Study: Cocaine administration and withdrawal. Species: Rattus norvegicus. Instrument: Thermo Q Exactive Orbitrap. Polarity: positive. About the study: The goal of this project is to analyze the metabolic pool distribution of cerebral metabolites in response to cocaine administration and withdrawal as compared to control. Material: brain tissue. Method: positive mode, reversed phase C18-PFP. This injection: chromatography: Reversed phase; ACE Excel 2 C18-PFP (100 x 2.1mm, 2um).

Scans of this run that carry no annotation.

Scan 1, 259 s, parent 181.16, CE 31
81.17, 2; 93.16, 2; 95.09, 9; 107.11, 12; 109.21, 2; 119.07, 2; 121.05, 9; 123.18, 6; 125.21, 3; 132.09, 4; 133.15, 57; 134.15, 100; 135.10, 77; 136.12, 6; 137.22, 3; 138.28, 2; 139.08, 8; 145.20, 13; 148.99, 15; 152.25, 2; 153.15, 3; 161.04, 2; 161.96, 3; 163.09, 56; 164.15, 4

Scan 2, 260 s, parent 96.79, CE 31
55.15, 57; 68.16, 14; 69.20, 100; 79.11, 89

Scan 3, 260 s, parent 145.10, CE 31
85.12, 100; 86.15, 6; 99.15, 3; 100.92, 1; 103.05, 4; 117.15, 1; 127.03, 43

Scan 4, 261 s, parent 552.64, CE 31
177.13, 2; 199.25, 2; 207.65, 3; 221.07, 4; 229.52, 4; 243.14, 3; 251.66, 5; 265.15, 3; 273.42, 8; 285.41, 2; 291.19, 4; 295.31, 3; 300.06, 4; 305.90, 7; 317.72, 3; 320.53, 5; 335.03, 4; 349.83, 5; 358.77, 2; 364.32, 5; 379.17, 4; 393.91, 2; 511.42, 4; 517.51, 7; 526.34, 4; 532.14, 4; 535.32, 2; 541.04, 100

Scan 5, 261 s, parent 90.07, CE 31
57.07, 3; 57.96, 1; 59.00, 5; 59.87, 4; 61.47, 68; 62.18, 27; 72.06, 100; 73.17, 6; 75.82, 1; 90.29, 4

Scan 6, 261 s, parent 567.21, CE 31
199.16, 3; 207.67, 3; 221.10, 8; 229.52, 6; 243.08, 6; 251.62, 7; 265.05, 4; 273.67, 8; 285.61, 4; 291.19, 6; 295.50, 5; 300.17, 4; 305.87, 6; 314.80, 4; 317.62, 5; 320.59, 10; 329.44, 5; 335.17, 6; 349.69, 6; 364.43, 7; 379.22, 5; 408.38, 3; 526.26, 6; 532.02, 7; 540.99, 3; 546.87, 9; 549.49, 3; 555.69, 100

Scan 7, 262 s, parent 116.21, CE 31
70.10, 100; 71.14, 2; 84.07, 5; 85.11, 2; 116.08, 2

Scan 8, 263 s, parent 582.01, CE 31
199.16, 4; 221.13, 8; 229.57, 8; 243.01, 6; 251.51, 8; 255.97, 3; 265.00, 4; 271.03, 4; 273.42, 7; 285.44, 3; 291.02, 6; 295.63, 9; 300.17, 8; 305.93, 7; 317.60, 7; 320.22, 8; 329.61, 5; 335.09, 8; 349.69, 7; 364.52, 8; 379.05, 3; 393.75, 4; 437.85, 3; 540.81, 5; 546.80, 10; 555.25, 4; 561.54, 9; 570.41, 100

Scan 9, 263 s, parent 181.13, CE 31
132.33, 5; 133.16, 65; 134.13, 100; 135.12, 26; 136.18, 2; 138.16, 1; 149.02, 18; 161.05, 2; 162.02, 3; 163.03, 5; 164.14, 1

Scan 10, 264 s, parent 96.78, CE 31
55.11, 100; 67.14, 12; 69.13, 75; 79.17, 55

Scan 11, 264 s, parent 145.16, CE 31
85.11, 100; 86.09, 6; 99.09, 3; 100.96, 1; 103.11, 5; 127.03, 46

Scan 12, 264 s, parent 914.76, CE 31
586.16, 5; 617.81, 6; 670.49, 7; 728.92, 7; 752.20, 5; 766.45, 5; 797.30, 9; 798.75, 8; 799.45, 5; 801.56, 9; 818.05, 4; 819.41, 7; 826.46, 5; 828.06, 7; 858.55, 6; 865.05, 6; 870.37, 100; 871.27, 10; 877.26, 6; 883.59, 7; 885.29, 5; 891.22, 12; 895.40, 52; 896.30, 21; 897.48, 32; 900.76, 9; 903.20, 12; 913.24, 28
